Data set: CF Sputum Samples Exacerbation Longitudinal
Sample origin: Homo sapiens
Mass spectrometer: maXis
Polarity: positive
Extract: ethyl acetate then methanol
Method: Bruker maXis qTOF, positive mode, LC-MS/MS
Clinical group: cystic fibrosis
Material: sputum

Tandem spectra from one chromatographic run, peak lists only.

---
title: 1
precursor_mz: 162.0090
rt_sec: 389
mzs: [96.9954, 101.9483, 105.0716, 121.0668, 123.9480, 124.9749, 131.0599, 133.9824, 134.1003, 134.9440, 135.1022, 145.0643, 146.0883, 152.9552]
intensities: [0.258, 0.283, 0.201, 0.325, 0.258, 0.356, 0.330, 0.392, 1.000, 0.247, 0.351, 0.206, 0.263, 0.227]

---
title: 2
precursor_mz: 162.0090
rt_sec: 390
mzs: [99.9936, 103.0556, 105.0553, 106.0695, 106.9610, 110.9766, 119.0766, 124.9894, 131.0440, 134.0962, 135.1017, 140.0350, 146.0845, 152.9626]
intensities: [0.408, 0.442, 0.492, 0.425, 0.558, 0.467, 0.475, 0.467, 0.483, 0.533, 1.000, 0.558, 0.517, 0.392]

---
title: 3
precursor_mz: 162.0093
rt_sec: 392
mzs: [104.0094, 106.0695, 106.9630, 108.9647, 120.9420, 128.9406, 134.0962, 134.9399, 135.1073, 142.9873, 145.0757, 146.0857, 152.9552, 158.9800]
intensities: [0.469, 0.425, 1.000, 0.504, 0.540, 0.460, 0.858, 0.442, 0.761, 0.513, 0.620, 0.903, 0.478, 0.381]

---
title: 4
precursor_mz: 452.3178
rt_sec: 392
mzs: [146.9675, 210.1025, 254.3020, 256.9781, 280.3015, 281.3022, 288.8902, 298.3149, 337.8589, 341.2401, 358.3686, 367.8646, 384.8633, 396.8358]
intensities: [0.279, 0.253, 0.262, 0.249, 1.000, 0.781, 0.382, 0.481, 0.292, 0.245, 0.301, 0.245, 0.301, 0.258]

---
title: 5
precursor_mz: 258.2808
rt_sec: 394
mzs: [97.9602, 133.9948, 183.9418, 198.9221, 200.9246, 200.9453, 212.9222, 217.9312, 218.9426, 222.9634, 225.0484, 230.9454, 234.7952, 236.9466]
intensities: [0.236, 0.268, 0.264, 0.252, 0.463, 0.309, 0.345, 0.386, 0.370, 0.276, 0.248, 0.305, 0.268, 1.000]

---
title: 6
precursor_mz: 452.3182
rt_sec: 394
mzs: [105.0696, 186.9963, 212.0253, 223.1358, 231.1349, 280.3032, 287.9236, 313.8750, 341.2401, 360.8632, 370.8777, 378.2881, 382.0612, 414.8607]
intensities: [0.390, 0.363, 0.330, 0.428, 0.417, 1.000, 0.363, 0.357, 0.517, 0.379, 0.335, 0.335, 0.346, 0.330]

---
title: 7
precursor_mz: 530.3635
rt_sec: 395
mzs: [104.1083, 105.1117, 149.1372, 195.0070, 320.8630, 339.2877, 381.3302, 441.2613, 449.3439, 455.7835, 471.2909, 472.2916, 515.2700, 530.3613]
intensities: [0.763, 0.375, 0.240, 0.581, 0.205, 0.319, 0.202, 0.221, 0.218, 0.224, 1.000, 0.388, 0.262, 0.293]

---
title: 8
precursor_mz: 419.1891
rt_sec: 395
mzs: [161.1325, 162.9439, 209.0739, 234.9721, 302.9013, 314.2171, 320.8951, 328.0505, 344.8907, 349.0339, 361.0258, 366.8447, 410.8089, 419.1900]
intensities: [0.160, 0.163, 0.175, 0.163, 0.169, 0.193, 0.220, 0.166, 0.169, 0.166, 0.181, 0.181, 0.223, 1.000]

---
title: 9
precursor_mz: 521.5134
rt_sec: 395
mzs: [104.1093, 107.9719, 127.0851, 155.0099, 184.0764, 364.8666, 388.8599, 451.5192, 452.0057, 463.2108, 463.6606, 482.9923, 505.3282, 508.0340]
intensities: [0.636, 0.430, 0.470, 0.404, 1.000, 0.424, 0.411, 0.424, 0.384, 0.629, 0.490, 0.490, 0.490, 0.384]

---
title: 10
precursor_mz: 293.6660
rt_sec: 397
mzs: [112.9936, 139.1321, 162.9468, 180.9579, 210.9675, 232.9052, 232.9447, 233.9056, 250.9301, 261.9277, 268.9063, 269.2674, 277.9182, 284.9964]
intensities: [1.000, 0.554, 0.554, 0.902, 0.893, 0.527, 0.554, 0.589, 0.562, 0.634, 0.768, 0.536, 0.562, 0.518]

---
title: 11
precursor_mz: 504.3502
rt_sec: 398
mzs: [104.1106, 125.0014, 149.1323, 163.0166, 166.0635, 181.0301, 184.0754, 240.1049, 298.1299, 341.3098, 357.8827, 445.2739, 446.2747, 504.3515]
intensities: [0.250, 0.283, 0.119, 0.292, 0.177, 0.133, 0.107, 0.082, 0.083, 0.128, 0.078, 0.303, 0.166, 1.000]

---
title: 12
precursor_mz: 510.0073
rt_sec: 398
mzs: [104.1089, 184.0761, 359.3639, 370.8939, 371.8853, 381.3652, 388.8869, 423.8594, 454.2680, 463.7506, 469.2823, 503.8172, 507.3045, 508.3885]
intensities: [0.356, 0.281, 0.141, 0.166, 0.150, 0.152, 0.131, 0.134, 0.145, 0.136, 0.156, 0.147, 0.129, 1.000]

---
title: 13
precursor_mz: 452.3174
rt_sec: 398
mzs: [120.0834, 199.1318, 254.8959, 280.3040, 281.3013, 282.3149, 293.9046, 297.0107, 298.3105, 331.9696, 334.8732, 339.8005, 350.1726, 370.8778]
intensities: [0.178, 0.170, 0.186, 1.000, 0.237, 0.186, 0.164, 0.156, 0.283, 0.156, 0.167, 0.159, 0.164, 0.197]

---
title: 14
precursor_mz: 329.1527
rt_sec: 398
mzs: [112.9921, 151.0414, 238.0726, 240.2826, 245.8984, 246.8985, 247.9347, 262.9291, 272.8961, 287.0057, 291.0320, 299.8299, 308.9127, 327.2534]
intensities: [0.674, 0.695, 0.705, 0.621, 0.631, 0.726, 0.621, 1.000, 0.726, 0.621, 0.726, 0.695, 0.663, 0.737]

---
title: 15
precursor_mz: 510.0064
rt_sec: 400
mzs: [104.1095, 176.9988, 247.9786, 306.8837, 339.2940, 342.9002, 370.8173, 388.8959, 389.8789, 406.3637, 444.9042, 458.3620, 469.2718, 508.3805]
intensities: [0.572, 0.160, 0.168, 0.154, 0.415, 0.157, 0.209, 0.152, 0.154, 0.157, 0.192, 0.152, 0.325, 1.000]

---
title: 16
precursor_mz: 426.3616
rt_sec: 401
mzs: [149.1348, 158.9296, 211.8949, 267.9138, 291.0795, 291.8168, 310.3134, 328.2055, 329.3712, 347.3813, 357.1264, 377.2837, 385.8517, 388.8756]
intensities: [0.812, 0.900, 0.725, 0.888, 0.837, 0.737, 0.725, 0.938, 0.750, 0.950, 0.737, 0.900, 1.000, 0.800]

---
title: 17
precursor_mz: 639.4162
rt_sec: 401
mzs: [184.0753, 236.1298, 263.1660, 332.8876, 373.0396, 377.2643, 416.8412, 466.2354, 507.8277, 574.8351, 578.7928, 579.3340, 636.3584, 639.4164]
intensities: [0.091, 0.087, 0.075, 0.087, 0.090, 0.071, 0.085, 0.081, 0.073, 0.081, 0.075, 0.071, 0.078, 1.000]

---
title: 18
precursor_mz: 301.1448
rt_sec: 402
mzs: [136.9319, 161.9622, 168.0644, 192.9605, 194.9118, 198.9717, 203.1511, 212.9333, 214.9226, 230.9285, 258.9119, 266.2485, 272.9440, 292.9125]
intensities: [1.000, 0.251, 0.332, 0.359, 0.354, 0.309, 0.332, 0.305, 0.305, 0.292, 0.296, 0.301, 0.314, 0.282]

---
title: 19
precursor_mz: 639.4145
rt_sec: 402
mzs: [248.0475, 370.8978, 404.9127, 450.2092, 465.2605, 465.8187, 469.8349, 480.8777, 517.7559, 520.5220, 570.8483, 588.3842, 637.2172, 639.4142]
intensities: [0.065, 0.067, 0.065, 0.054, 0.049, 0.100, 0.073, 0.058, 0.062, 0.063, 0.094, 0.052, 0.060, 1.000]

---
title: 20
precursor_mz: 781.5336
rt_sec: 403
mzs: [107.9705, 134.0870, 184.0773, 465.8660, 540.1648, 628.2463, 650.7928, 657.9048, 681.1960, 686.1917, 687.1512, 713.2337, 714.9196, 781.5406]
intensities: [0.343, 0.309, 1.000, 0.332, 0.365, 0.332, 0.265, 0.271, 0.332, 0.271, 0.321, 0.315, 0.315, 0.696]

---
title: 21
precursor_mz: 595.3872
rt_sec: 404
mzs: [123.0456, 194.1170, 236.1420, 287.1474, 356.8368, 435.5051, 449.2511, 465.2348, 468.8087, 477.0449, 481.2313, 497.2142, 593.4031, 595.3900]
intensities: [0.047, 0.049, 0.047, 0.056, 0.043, 0.052, 0.047, 0.059, 0.055, 0.046, 0.047, 0.043, 0.044, 1.000]

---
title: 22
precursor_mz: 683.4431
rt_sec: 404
mzs: [135.0011, 302.1778, 354.1614, 427.8143, 459.8459, 509.7940, 558.7686, 568.7722, 604.7556, 608.2207, 615.7682, 640.2955, 644.4468, 683.4412]
intensities: [0.177, 0.145, 0.209, 0.203, 0.145, 0.165, 0.148, 0.145, 0.148, 0.159, 0.142, 0.171, 0.188, 1.000]

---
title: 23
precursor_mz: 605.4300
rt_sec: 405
mzs: [103.0415, 133.0933, 144.0769, 175.1000, 325.2629, 387.1272, 429.1161, 434.8616, 477.2275, 492.0400, 505.7891, 534.2652, 544.2196, 605.4316]
intensities: [0.023, 0.028, 0.026, 0.022, 0.022, 0.023, 0.025, 0.022, 0.029, 0.021, 0.024, 0.023, 0.028, 1.000]

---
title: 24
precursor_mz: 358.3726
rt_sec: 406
mzs: [102.0927, 103.0956, 106.0882, 107.0907, 127.0133, 192.9708, 210.9862, 288.8936, 314.3438, 315.3470, 322.9018, 340.3607, 341.3633, 358.3724]
intensities: [0.055, 0.021, 0.098, 0.020, 0.015, 0.015, 0.017, 0.014, 0.056, 0.041, 0.016, 0.185, 0.066, 1.000]

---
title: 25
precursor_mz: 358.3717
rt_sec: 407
mzs: [102.0928, 106.0872, 176.0125, 231.9313, 246.7859, 260.9173, 267.8975, 296.8872, 315.3448, 336.3680, 340.3069, 340.3587, 341.3651, 358.3719]
intensities: [0.117, 0.099, 0.053, 0.047, 0.051, 0.047, 0.049, 0.047, 0.077, 0.045, 0.046, 0.324, 0.094, 1.000]

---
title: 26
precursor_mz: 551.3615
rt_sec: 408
mzs: [168.9376, 273.1611, 341.3026, 342.3329, 386.8649, 395.9799, 403.2564, 404.4963, 438.9174, 443.2937, 447.8265, 451.4811, 462.2867, 551.3612]
intensities: [0.215, 0.183, 0.266, 0.183, 0.247, 0.179, 0.183, 0.215, 0.202, 0.189, 0.199, 0.202, 0.176, 1.000]

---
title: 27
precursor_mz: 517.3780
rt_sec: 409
mzs: [150.9656, 164.0152, 254.2767, 272.1653, 289.9974, 314.3653, 358.1463, 369.1903, 401.8589, 405.2692, 424.8597, 433.8537, 437.8340, 517.3770]
intensities: [0.024, 0.022, 0.026, 0.025, 0.026, 0.025, 0.024, 0.027, 0.023, 0.023, 0.027, 0.023, 0.023, 1.000]

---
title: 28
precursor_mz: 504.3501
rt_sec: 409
mzs: [125.0039, 163.0171, 164.0186, 181.0307, 184.0735, 202.9922, 222.9158, 438.8246, 445.2809, 446.2790, 451.2130, 456.4636, 461.2652, 504.3511]
intensities: [0.205, 0.249, 0.099, 0.249, 0.138, 0.106, 0.087, 0.088, 0.245, 0.114, 0.089, 0.089, 0.114, 1.000]

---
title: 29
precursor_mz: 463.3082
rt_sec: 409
mzs: [98.9872, 330.8899, 333.2218, 334.9132, 337.1313, 338.8070, 371.8796, 377.9798, 382.2013, 386.8453, 404.8687, 418.8794, 437.1827, 463.3083]
intensities: [0.149, 0.149, 0.137, 0.161, 0.141, 0.141, 0.134, 0.139, 0.139, 0.139, 0.134, 0.141, 0.134, 1.000]

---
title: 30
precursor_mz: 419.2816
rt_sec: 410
mzs: [180.9590, 210.9660, 218.9519, 222.9129, 252.8917, 273.1150, 285.1121, 298.9001, 318.8733, 339.8849, 353.3266, 367.1969, 400.8820, 419.2791]
intensities: [0.228, 0.189, 0.228, 0.250, 0.183, 0.176, 0.199, 0.183, 0.212, 0.186, 0.179, 0.212, 0.224, 1.000]

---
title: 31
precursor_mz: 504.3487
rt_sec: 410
mzs: [125.0011, 163.0208, 184.0750, 331.8427, 367.3227, 392.0414, 397.1749, 403.8641, 415.1867, 433.1943, 445.2747, 446.2820, 451.2023, 504.3465]
intensities: [0.255, 0.355, 0.265, 0.218, 0.252, 0.237, 0.355, 0.237, 0.227, 0.464, 0.691, 0.315, 0.262, 1.000]

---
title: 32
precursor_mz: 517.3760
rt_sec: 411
mzs: [171.0029, 226.0796, 279.2369, 331.2737, 356.8632, 360.7574, 370.2848, 384.1101, 385.1845, 386.1841, 410.8412, 417.8414, 454.7983, 517.3793]
intensities: [0.129, 0.160, 0.142, 0.132, 0.152, 0.175, 0.160, 0.147, 0.142, 0.129, 0.150, 0.162, 0.152, 1.000]

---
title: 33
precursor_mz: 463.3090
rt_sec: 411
mzs: [154.9406, 249.9317, 259.0881, 259.9313, 292.2964, 294.3175, 337.1946, 340.8248, 341.1151, 357.8790, 370.9131, 385.0351, 451.2038, 463.3067]
intensities: [0.189, 0.207, 0.225, 0.273, 0.247, 0.247, 0.207, 0.225, 0.207, 0.225, 0.204, 0.236, 0.185, 1.000]

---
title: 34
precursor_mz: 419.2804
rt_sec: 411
mzs: [147.1171, 201.9473, 261.8794, 282.9105, 296.8564, 308.3463, 312.1180, 321.2125, 323.3419, 325.1660, 327.8775, 338.2212, 347.3888, 419.2834]
intensities: [0.233, 0.240, 0.252, 0.233, 0.252, 0.305, 0.275, 0.237, 0.237, 0.225, 0.267, 0.229, 0.210, 1.000]

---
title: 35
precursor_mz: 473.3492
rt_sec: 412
mzs: [212.9594, 231.1288, 250.1898, 292.8615, 300.8922, 348.9373, 351.1863, 353.4276, 376.1557, 394.8758, 408.1952, 430.8535, 431.1468, 473.3534]
intensities: [0.142, 0.145, 0.159, 0.188, 0.161, 0.169, 0.156, 0.142, 0.148, 0.177, 0.156, 0.167, 0.153, 1.000]

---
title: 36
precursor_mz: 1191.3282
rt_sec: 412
mzs: [269.7182, 270.3175, 271.3206, 508.3481, 748.5156, 841.1679, 922.0215, 923.0097, 924.0690, 1012.6379, 1050.5930, 1061.1989, 1065.6770, 1076.9984]
intensities: [0.071, 1.000, 0.474, 0.066, 0.056, 0.063, 0.154, 0.061, 0.081, 0.055, 0.060, 0.066, 0.056, 0.063]

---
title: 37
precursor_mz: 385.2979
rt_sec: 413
mzs: [123.0412, 241.9328, 245.9363, 258.9087, 260.9173, 268.3016, 283.2219, 285.2115, 304.3717, 314.9019, 318.8840, 340.1858, 359.2583, 385.2972]
intensities: [0.399, 0.369, 0.351, 0.417, 0.428, 0.506, 0.399, 0.369, 0.411, 0.381, 0.393, 0.428, 0.375, 1.000]

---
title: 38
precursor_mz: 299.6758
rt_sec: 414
mzs: [153.0389, 154.0624, 158.9346, 167.0443, 184.0741, 212.9200, 216.9481, 218.9225, 222.9396, 228.9841, 237.9959, 245.9519, 258.2943, 276.9469]
intensities: [0.697, 0.629, 0.764, 0.775, 0.933, 0.686, 0.663, 1.000, 0.686, 0.708, 0.663, 0.809, 0.865, 0.652]

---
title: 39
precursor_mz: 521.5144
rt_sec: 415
mzs: [104.1091, 184.0770, 281.9572, 416.8567, 424.4764, 433.4931, 451.5107, 481.0087, 506.3710, 516.5113, 518.3737, 519.0065, 519.3464, 519.8184]
intensities: [0.506, 1.000, 0.219, 0.200, 0.219, 0.203, 0.203, 0.194, 0.231, 0.203, 0.322, 0.206, 0.334, 0.238]

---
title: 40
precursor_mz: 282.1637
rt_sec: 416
mzs: [111.1172, 118.9204, 136.9330, 162.0088, 162.9668, 164.9800, 183.8986, 188.0292, 204.9164, 214.9156, 215.8912, 224.8872, 269.9319, 273.9478]
intensities: [0.616, 0.560, 1.000, 0.496, 0.520, 0.464, 0.520, 0.624, 0.480, 0.520, 0.480, 0.488, 0.512, 0.472]

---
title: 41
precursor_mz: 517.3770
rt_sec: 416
mzs: [219.0049, 222.9099, 225.0425, 234.9202, 245.9987, 293.0113, 332.2271, 378.0727, 418.9976, 419.0383, 442.3137, 481.0872, 494.3073, 517.3762]
intensities: [0.129, 0.131, 0.131, 0.129, 0.114, 0.112, 0.110, 0.122, 0.143, 0.125, 0.129, 0.116, 0.120, 1.000]

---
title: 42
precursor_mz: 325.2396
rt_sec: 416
mzs: [152.9872, 165.0593, 176.0812, 186.2236, 198.9352, 222.9277, 226.9133, 252.9487, 259.9024, 262.9322, 263.9123, 287.0158, 299.9023, 308.9686]
intensities: [0.312, 0.269, 0.260, 1.000, 0.293, 0.336, 0.317, 0.303, 0.298, 0.726, 0.303, 0.279, 0.336, 0.341]

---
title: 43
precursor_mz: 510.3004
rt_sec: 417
mzs: [150.9485, 167.9818, 185.9880, 204.0086, 282.9105, 367.1702, 371.8950, 397.1967, 410.8977, 421.2370, 449.2469, 450.2531, 475.8146, 510.2947]
intensities: [0.240, 0.731, 0.336, 0.265, 0.265, 0.273, 0.260, 0.240, 0.265, 0.248, 0.954, 0.471, 0.336, 1.000]

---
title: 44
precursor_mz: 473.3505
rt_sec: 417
mzs: [192.9625, 200.0709, 220.9324, 235.1186, 256.8888, 275.2075, 292.8955, 327.2004, 331.8535, 348.8629, 380.9572, 408.8629, 443.1806, 473.3510]
intensities: [0.051, 0.053, 0.052, 0.056, 0.069, 0.054, 0.057, 0.059, 0.052, 0.061, 0.061, 0.063, 0.072, 1.000]

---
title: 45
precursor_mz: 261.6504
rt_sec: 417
mzs: [114.0290, 144.0005, 154.9460, 157.9301, 164.9749, 166.9620, 194.9136, 196.9249, 196.9752, 203.9376, 204.1423, 218.9382, 236.9510, 238.9480]
intensities: [0.432, 0.406, 0.348, 0.478, 0.413, 0.361, 0.426, 0.374, 0.394, 0.374, 0.374, 0.761, 1.000, 0.432]

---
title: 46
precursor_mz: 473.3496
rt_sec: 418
mzs: [136.9296, 200.0653, 265.9985, 275.7724, 276.1129, 285.1476, 337.1993, 341.8507, 354.8396, 360.8708, 384.8984, 390.7814, 431.8455, 473.3527]
intensities: [0.066, 0.069, 0.088, 0.066, 0.100, 0.066, 0.084, 0.077, 0.074, 0.072, 0.082, 0.082, 0.073, 1.000]

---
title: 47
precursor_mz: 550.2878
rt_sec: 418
mzs: [95.0957, 104.1078, 119.0910, 135.0081, 176.9974, 184.0757, 185.0869, 358.0371, 451.4896, 461.2336, 479.2552, 497.2737, 526.8251, 532.3734]
intensities: [0.099, 0.358, 0.117, 0.107, 0.099, 1.000, 0.145, 0.092, 0.110, 0.206, 0.117, 0.096, 0.107, 0.096]

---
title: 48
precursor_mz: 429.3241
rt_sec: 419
mzs: [188.0292, 189.0540, 217.8872, 244.0517, 249.1238, 277.1092, 294.8972, 312.9179, 315.6581, 317.8542, 371.2505, 378.8703, 424.9048, 429.3248]
intensities: [0.100, 0.100, 0.100, 0.107, 0.120, 0.112, 0.112, 0.176, 0.100, 0.115, 0.112, 0.105, 0.119, 1.000]

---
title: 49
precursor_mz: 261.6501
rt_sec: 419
mzs: [134.9446, 149.0084, 152.9725, 182.9417, 192.9569, 199.9442, 200.9302, 203.1028, 218.9321, 230.9352, 234.9935, 236.9511, 237.9590, 254.9615]
intensities: [0.395, 0.375, 0.368, 0.434, 0.388, 0.493, 0.835, 0.375, 1.000, 0.382, 0.395, 0.862, 0.408, 0.395]

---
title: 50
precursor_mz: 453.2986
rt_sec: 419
mzs: [302.0810, 310.9237, 321.2148, 331.8717, 332.0965, 340.3583, 341.3762, 350.8880, 372.1829, 388.2087, 388.8922, 404.2602, 406.3838, 453.3023]
intensities: [0.187, 0.177, 0.219, 0.196, 0.187, 0.206, 0.209, 0.193, 0.219, 0.193, 0.187, 0.177, 0.193, 1.000]

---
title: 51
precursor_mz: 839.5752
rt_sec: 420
mzs: [177.1100, 368.2234, 384.1452, 637.8102, 664.8040, 679.3377, 681.2427, 690.4314, 691.1899, 711.2314, 738.6603, 779.6344, 818.1527, 839.5724]
intensities: [0.287, 0.318, 0.287, 0.215, 0.236, 0.354, 0.241, 0.226, 0.267, 0.292, 0.302, 0.267, 0.282, 1.000]

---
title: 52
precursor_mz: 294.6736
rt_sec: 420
mzs: [104.1079, 105.1104, 112.9950, 124.9960, 136.9319, 139.0336, 163.0150, 167.0494, 184.0742, 228.9774, 232.9721, 236.9041, 240.1068, 267.9171]
intensities: [0.642, 0.428, 0.601, 0.538, 0.630, 0.451, 0.474, 0.422, 0.572, 1.000, 0.457, 0.445, 0.642, 0.439]

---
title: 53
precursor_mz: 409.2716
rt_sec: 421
mzs: [143.0539, 146.0930, 166.0965, 319.2110, 324.9184, 349.8896, 352.1604, 359.2484, 366.8690, 370.8911, 388.8989, 406.7610, 407.2624, 409.2704]
intensities: [0.280, 0.245, 0.222, 0.218, 0.222, 0.350, 0.269, 0.218, 0.226, 0.234, 0.253, 0.245, 0.241, 1.000]

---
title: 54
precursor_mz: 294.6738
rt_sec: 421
mzs: [90.9764, 112.9937, 117.9988, 118.9237, 158.0352, 158.9321, 167.0462, 184.0728, 194.9025, 215.8912, 226.9393, 244.9136, 269.9209, 283.0578]
intensities: [0.320, 0.294, 0.294, 0.381, 0.315, 0.325, 0.310, 1.000, 0.355, 0.340, 0.371, 0.315, 0.310, 0.330]

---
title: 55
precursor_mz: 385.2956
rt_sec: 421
mzs: [102.9284, 131.0053, 180.9525, 189.0430, 201.1025, 212.9246, 250.9364, 262.9368, 286.8237, 294.8983, 303.1861, 321.1269, 350.8023, 385.2953]
intensities: [0.262, 0.236, 0.271, 0.280, 0.253, 0.289, 0.240, 0.244, 0.271, 0.240, 0.240, 0.253, 0.249, 1.000]

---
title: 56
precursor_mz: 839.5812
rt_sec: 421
mzs: [307.3057, 342.1746, 582.3990, 627.4783, 633.0292, 636.8003, 644.0427, 698.6712, 715.1324, 732.7494, 757.1214, 804.2258, 837.5988, 839.5835]
intensities: [0.214, 0.254, 0.269, 0.299, 0.254, 0.254, 0.204, 0.269, 0.234, 0.234, 0.289, 0.293, 0.249, 1.000]

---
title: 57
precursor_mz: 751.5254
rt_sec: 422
mzs: [129.1056, 133.0887, 184.0727, 221.1366, 292.3032, 303.6811, 363.2966, 486.2871, 513.3049, 545.7761, 643.6437, 747.6338, 748.8478, 751.5253]
intensities: [0.076, 0.092, 0.160, 0.075, 0.066, 0.068, 0.118, 0.079, 0.066, 0.073, 0.084, 0.083, 0.071, 1.000]

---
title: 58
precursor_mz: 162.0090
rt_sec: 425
mzs: [88.9566, 97.9563, 105.0655, 106.0675, 106.9651, 115.9711, 116.9333, 118.0637, 118.9715, 121.0931, 124.9739, 133.9787, 134.0960, 142.9873]
intensities: [0.481, 0.340, 0.340, 0.429, 1.000, 0.500, 0.365, 0.353, 0.410, 0.442, 0.397, 0.436, 0.333, 0.372]

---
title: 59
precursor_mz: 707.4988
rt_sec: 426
mzs: [141.1276, 184.0754, 485.8571, 531.7885, 544.7165, 557.2783, 579.2477, 596.9940, 599.7689, 626.8005, 644.7904, 652.4514, 705.5795, 707.4986]
intensities: [0.079, 1.000, 0.083, 0.069, 0.072, 0.096, 0.087, 0.075, 0.072, 0.079, 0.072, 0.067, 0.079, 0.663]

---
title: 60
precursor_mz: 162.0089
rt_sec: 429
mzs: [119.0823, 119.9635, 120.9398, 120.9551, 121.9487, 122.0234, 124.9760, 133.9810, 135.1070, 137.1369, 141.0354, 146.0828, 149.1199, 156.8963]
intensities: [0.583, 0.324, 0.439, 0.338, 0.360, 0.345, 0.345, 0.345, 1.000, 0.317, 0.353, 0.626, 0.381, 0.388]
